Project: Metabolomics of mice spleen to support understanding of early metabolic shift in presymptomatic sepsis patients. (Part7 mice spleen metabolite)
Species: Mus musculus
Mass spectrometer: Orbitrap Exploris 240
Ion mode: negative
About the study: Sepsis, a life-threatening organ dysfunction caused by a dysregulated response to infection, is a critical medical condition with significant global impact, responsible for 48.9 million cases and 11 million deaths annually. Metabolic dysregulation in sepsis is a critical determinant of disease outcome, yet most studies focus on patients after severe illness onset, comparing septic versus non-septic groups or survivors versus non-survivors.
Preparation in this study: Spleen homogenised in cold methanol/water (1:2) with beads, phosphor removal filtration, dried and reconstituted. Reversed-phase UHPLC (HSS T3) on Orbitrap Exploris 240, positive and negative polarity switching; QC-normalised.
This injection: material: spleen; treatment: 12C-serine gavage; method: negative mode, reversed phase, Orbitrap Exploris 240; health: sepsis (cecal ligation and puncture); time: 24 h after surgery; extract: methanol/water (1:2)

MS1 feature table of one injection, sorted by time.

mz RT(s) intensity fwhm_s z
291.021 338 7.3e4 3 -
300.042 338 5.4e4 5 -
465.787 338 5.1e4 14 -
281.114 338 4.9e4 3 -
288.157 339 1.9e5 3 1
381.162 339 1.8e5 3 -
442.032 339 1.4e5 3 -
318.167 339 1.4e5 3 -
432.003 339 1.4e5 2 -
332.183 339 1.0e5 3 -
691.333 339 1.0e5 3 1
402.150 339 8.4e4 3 -
324.133 339 6.7e4 3 -
274.141 339 9.5e4 3 -
314.136 339 7.3e4 3 -
339.838 339 6.1e4 34 -
317.126 340 3.4e5 3 -
424.058 340 2.3e5 3 -
393.128 340 1.5e5 3 -
609.337 340 1.4e5 3 -
414.029 340 1.2e5 2 -
457.192 340 9.6e4 3 -
379.175 340 9.5e4 3 -
302.172 340 9.4e4 3 -
379.060 340 9.2e4 3 -
347.122 340 5.0e4 2 -
317.045 341 2.0e5 3 -
396.127 341 1.5e5 3 -
399.273 341 1.4e5 3 -
272.162 341 1.3e5 3 -
380.230 341 1.2e5 3 -
292.130 341 9.8e4 3 -
218.117 341 7.3e4 3 -
514.300 341 6.8e4 3 -
312.042 341 5.7e4 3 -
341.984 341 3.0e5 3 -
524.135 341 2.5e5 3 -
488.158 341 2.5e5 3 -
343.981 341 2.0e5 3 1
308.005 341 1.8e5 3 -
399.225 341 1.7e5 3 -
285.107 341 1.5e5 3 -
307.016 341 1.1e5 3 -
319.045 341 1.1e5 3 -
342.992 341 8.4e4 3 -
360.177 341 8.4e4 3 -
322.141 341 8.2e4 3 -
329.183 341 8.2e4 5 -
290.115 341 6.7e4 3 -
271.039 341 6.6e4 3 -
385.032 341 5.6e4 3 -
333.088 341 5.4e4 3 -
748.393 341 5.2e4 3 2
681.346 341 5.1e4 3 -
303.120 342 1.3e5 3 -
436.134 342 1.0e5 3 -
349.152 342 9.3e4 3 -
910.940 342 5.5e4 3 -
239.903 343 1.8e5 16 -
253.919 343 5.0e4 12 -
316.188 343 4.3e5 3 1
180.900 343 2.6e5 15 -
170.871 343 2.2e5 15 -
227.894 343 2.1e5 12 -
229.874 343 1.9e5 10 -
128.878 343 1.7e5 15 -
219.845 343 1.1e5 7 -
320.023 343 9.6e4 3 -
430.181 343 9.4e4 5 -
182.897 343 8.6e4 17 -
330.052 343 7.9e4 3 -
207.837 343 7.7e4 7 -
205.840 343 7.5e4 7 -
346.162 343 7.3e4 3 -
330.167 343 5.8e4 3 -
344.183 344 3.8e5 3 1
358.123 344 3.0e5 3 -
389.053 344 3.0e5 3 -
379.024 344 2.1e5 3 -
368.995 344 1.4e5 3 -
344.055 344 1.3e5 3 -
896.997 344 1.0e5 3 2
197.902 344 9.7e4 15 -
170.833 344 8.2e4 15 -
370.992 344 8.0e4 3 -
167.928 344 7.6e4 7 -
381.021 344 6.2e4 3 -
312.118 344 5.3e4 3 -
489.986 344 5.1e4 3 -
881.513 345 4.3e5 3 2
338.184 345 1.4e5 3 -
138.907 345 9.9e4 16 -
131.035 345 8.6e4 3 -
92.920 345 7.5e4 15 -
452.176 345 7.0e4 3 -
371.266 345 6.7e4 3 -
231.871 345 6.4e4 12 -
374.160 345 6.3e4 3 -
414.272 345 5.6e4 3 -
375.171 345 5.4e4 3 -
352.064 345 5.3e4 3 -
162.839 345 3.8e5 33 -
580.285 345 3.4e5 3 1
215.868 345 2.7e5 7 -
904.516 345 2.6e5 3 2
126.881 345 2.5e5 16 -
217.866 345 1.9e5 6 -
211.918 345 1.4e5 12 -
326.830 345 1.2e5 15 -
487.118 345 9.5e4 3 -
193.877 345 8.1e4 7 -
248.887 345 8.1e4 7 -
221.842 345 7.7e4 11 -
238.858 345 7.3e4 9 -
361.117 345 6.8e4 3 -
314.172 345 6.8e4 3 -
163.929 345 6.6e4 14 -
308.864 345 5.6e4 33 -
387.102 346 1.8e5 3 -
424.058 346 1.2e5 3 -
227.104 346 1.2e5 4 -
373.123 346 1.2e5 3 -
256.955 346 1.1e5 15 -
414.029 346 1.1e5 3 -
309.109 346 1.1e5 3 -
393.128 346 8.4e4 3 -
357.214 346 8.0e4 3 -
369.031 346 7.8e4 3 -
358.047 346 6.8e4 3 -
404.000 346 6.2e4 3 -
358.198 347 2.1e5 3 1
290.115 347 2.0e5 3 -
410.205 347 6.7e4 3 -
349.026 347 6.3e4 3 -
377.044 347 5.3e4 6 -
306.992 347 3.2e5 3 -
271.015 347 2.7e5 3 -
88.040 347 2.0e5 3 -
403.069 347 1.9e5 3 -
308.000 347 1.8e5 3 -
372.139 347 1.3e5 3 -
343.976 347 1.2e5 3 -
393.040 347 1.2e5 3 -
308.988 347 9.5e4 3 -
317.020 347 9.4e4 3 -
342.968 347 9.2e4 3 -
358.070 347 7.5e4 3 -
345.973 347 7.4e4 3 -
383.011 347 7.0e4 3 -
326.133 347 6.6e4 3 -
288.157 347 6.2e4 3 -
421.209 347 6.2e4 3 -
344.965 347 6.0e4 2 -
315.167 347 5.4e4 3 -
384.019 347 5.3e4 3 -
507.131 348 4.4e5 3 1
454.220 348 3.9e5 3 1
543.108 348 3.2e5 3 1
560.114 348 3.0e5 3 -
335.034 348 2.2e5 3 -
570.142 348 2.1e5 3 -
325.005 348 2.0e5 3 -
331.141 348 1.9e5 3 -
583.150 348 1.5e5 3 -
350.172 348 1.4e5 3 -
334.025 348 1.4e5 7 -
337.034 348 1.2e5 3 -
281.099 348 1.1e5 3 -
349.101 348 1.1e5 3 -
376.037 348 1.0e5 3 -
323.998 348 9.7e4 4 -
466.223 348 9.4e4 2 -
303.096 348 9.2e4 3 -
351.078 348 8.0e4 3 -
480.964 348 7.5e4 3 -
378.036 348 7.1e4 3 -
318.029 348 7.0e4 3 -
400.170 348 6.9e4 5 -
548.157 348 6.3e4 2 -
272.023 348 6.2e4 3 -
327.002 348 5.7e4 3 -
382.980 348 5.3e4 3 -
393.009 348 5.2e4 3 -
377.183 348 1.8e5 3 -
386.204 348 1.2e5 3 -
361.105 348 6.8e4 3 -
482.025 348 6.1e4 3 -
948.533 348 4.9e4 3 2
374.981 349 2.0e5 3 -
385.010 349 1.6e5 3 -
398.183 349 1.4e5 5 -
392.035 349 1.4e5 3 -
925.030 349 1.3e5 3 1
226.120 349 1.1e5 3 -
316.151 349 6.6e4 3 -
332.031 350 3.4e5 3 1
286.177 350 2.7e5 5 1
311.974 350 1.3e5 3 -
402.178 350 1.2e5 3 -
917.033 350 5.2e4 3 -
227.104 350 3.6e5 3 -
355.987 350 2.4e5 3 -
488.158 350 1.8e5 2 -
321.018 350 1.6e5 3 -
357.984 350 1.2e5 2 -
745.428 350 1.0e5 3 -
423.225 351 4.4e5 3 -
522.142 351 4.2e5 2 -
326.997 351 3.6e5 3 1
457.175 351 3.4e5 3 -
202.122 351 3.1e5 3 -
342.052 351 2.6e5 3 -
130.087 351 2.3e5 4 -
476.136 351 1.8e5 3 -
490.149 351 1.6e5 3 -
318.149 351 1.4e5 3 -
486.294 351 1.3e5 3 -
369.037 351 1.2e5 3 -
298.141 351 1.2e5 3 -
331.082 351 7.9e4 3 -
371.230 351 7.8e4 3 -
337.099 351 7.5e4 3 -
350.003 351 5.9e4 3 -
575.182 351 5.9e4 3 -
766.412 351 5.8e4 7 -
203.087 351 5.4e4 5 -
443.214 351 5.4e4 3 -
300.042 352 4.0e5 4 -
269.112 352 2.6e5 3 -
157.135 352 2.5e5 3 -
290.013 352 2.3e5 3 -
425.239 352 1.8e5 3 -
344.051 352 1.7e5 4 -
446.980 352 1.6e5 4 -
500.178 352 1.6e5 3 -
317.094 352 1.6e5 3 -
459.176 352 1.4e5 3 -
227.121 352 1.2e5 3 -
315.117 352 1.2e5 3 -
414.034 352 1.0e5 3 -
458.980 352 9.8e4 3 -
348.996 352 9.6e4 3 -
342.167 352 8.8e4 4 -
203.082 352 8.3e4 3 -
286.102 352 7.3e4 3 -
305.081 352 7.0e4 3 -
436.951 352 6.3e4 3 -
354.016 352 6.3e4 3 -
305.045 352 6.0e4 4 -
359.024 352 5.7e4 4 -
292.010 352 5.3e4 3 -
318.040 352 5.3e4 3 -
404.006 352 5.1e4 5 -
233.096 352 3.4e5 3 -
524.152 352 1.8e5 3 -
463.278 353 3.7e5 3 -
322.020 353 1.5e5 4 -
331.060 353 1.4e5 3 -
357.997 353 1.4e5 3 -
321.031 353 1.2e5 3 -
176.039 353 1.0e5 3 -
359.004 353 6.0e4 3 -
393.191 354 4.7e5 3 1
420.210 354 2.5e5 3 1
356.000 354 1.8e5 3 -
357.214 354 1.5e5 3 -
403.220 354 8.9e4 3 -
338.149 354 7.5e4 4 -
846.376 354 6.7e4 3 -
366.029 354 5.6e4 3 -
416.165 354 5.6e4 3 -
413.241 354 5.5e4 3 -
279.084 354 4.3e5 3 1
229.874 354 1.9e5 8 -
430.181 354 1.7e5 3 -
211.918 354 1.6e5 8 -
352.164 354 1.6e5 3 -
424.007 354 1.3e5 2 -
391.199 354 1.0e5 3 -
331.178 354 9.9e4 3 -
413.978 354 9.0e4 3 -
298.177 354 6.5e4 5 -
213.915 354 5.9e4 7 -
160.842 355 4.2e5 17 -
215.868 355 3.2e5 5 -
125.873 355 3.1e5 5 -
132.868 355 2.5e5 11 -
217.866 355 2.2e5 6 -
127.870 355 1.8e5 6 -
183.848 355 1.4e5 7 -
164.836 355 1.3e5 17 -
219.845 355 1.1e5 7 -
167.928 355 1.1e5 5 -
207.837 355 8.7e4 5 -
185.845 355 8.6e4 8 -
205.840 355 8.1e4 5 -
221.842 355 7.8e4 5 -
170.833 355 7.8e4 6 -
257.913 355 7.3e4 11 -
149.887 355 7.3e4 7 -
417.272 355 7.0e4 3 -
123.902 355 6.7e4 11 -
231.871 355 6.5e4 8 -
240.855 355 5.1e4 6 -
343.130 356 3.3e5 3 -
137.899 356 1.9e5 6 -
197.902 356 9.4e4 7 -
457.123 356 6.5e4 3 -
456.030 356 6.4e4 3 -
478.024 356 5.8e4 2 -
354.021 356 4.4e5 3 1
302.136 356 3.8e5 3 1
311.107 356 3.6e5 4 1
558.236 356 2.4e5 2 -
284.125 356 2.1e5 3 1
276.102 356 2.0e5 3 -
244.076 356 9.2e4 2 -
312.079 356 7.9e4 3 -
297.143 356 6.5e4 3 -
362.054 356 5.9e4 3 -
442.066 356 5.5e4 3 -
358.014 356 5.0e4 4 -
286.177 357 3.9e5 3 1
459.319 357 2.5e5 3 1
329.081 357 1.6e5 3 -
319.052 357 1.3e5 3 -
400.170 357 1.1e5 3 -
328.073 357 9.4e4 3 -
343.148 357 9.2e4 3 -
332.183 357 7.8e4 3 -
516.341 357 7.7e4 3 -
93.035 357 7.6e4 3 -
475.011 357 6.1e4 3 -
372.083 357 5.5e4 3 -
727.342 357 5.2e4 4 -
370.084 357 5.0e4 3 -
835.433 358 2.9e5 3 1
322.154 358 1.1e5 3 -
359.183 358 7.3e4 3 -
538.165 358 6.8e4 3 -
405.144 358 6.3e4 3 -
446.176 358 5.7e4 3 -
368.159 358 5.7e4 3 -
314.135 358 5.6e4 3 -
355.199 358 5.1e4 3 -
241.119 358 4.5e5 3 1
358.047 358 3.3e5 3 -
313.049 358 2.2e5 3 -
281.112 358 2.2e5 3 -
348.018 358 2.1e5 3 -
332.147 358 1.7e5 3 -
349.026 358 1.6e5 3 -
323.125 358 1.2e5 3 -
359.055 358 1.1e5 3 -
328.188 358 1.1e5 3 -
380.194 358 1.1e5 3 -
383.995 358 1.1e5 3 -
287.125 358 8.4e4 3 -
334.189 358 7.9e4 3 -
128.035 358 7.0e4 3 -
354.052 358 6.1e4 3 -
342.052 358 5.8e4 3 -
381.037 358 5.3e4 3 -
444.196 359 1.3e5 3 -
408.178 359 1.0e5 3 -
641.346 359 1.0e5 3 2
413.204 359 6.1e4 3 -
663.265 359 5.7e4 3 -
350.172 360 9.8e4 3 -
643.379 360 9.2e4 3 -
721.307 360 7.7e4 3 -
365.998 360 5.6e4 3 -
267.081 360 3.2e5 3 -
288.157 360 7.1e4 3 -
471.208 360 6.4e4 3 -
505.252 360 6.3e4 3 -
130.087 361 4.3e5 3 1
300.193 361 4.2e5 4 1
344.031 361 2.1e5 3 -
267.096 361 2.0e5 3 -
414.186 361 1.9e5 4 -
345.039 361 1.8e5 3 -
399.111 361 1.7e5 3 1
210.077 361 1.4e5 3 -
335.011 361 1.3e5 3 -
299.034 361 1.2e5 3 -
343.995 361 1.0e5 44 -
875.427 361 1.0e5 3 -
426.130 361 1.0e5 2 -
336.170 361 9.5e4 3 -
183.114 361 7.4e4 3 -
338.149 361 6.0e4 3 -
363.188 361 5.4e4 3 -
413.026 361 5.3e4 3 -
343.199 362 1.7e5 3 -
457.192 362 6.8e4 3 -
582.192 362 6.1e4 3 -
308.125 362 3.1e5 3 1
464.265 362 3.0e5 3 1
474.294 362 1.8e5 3 -
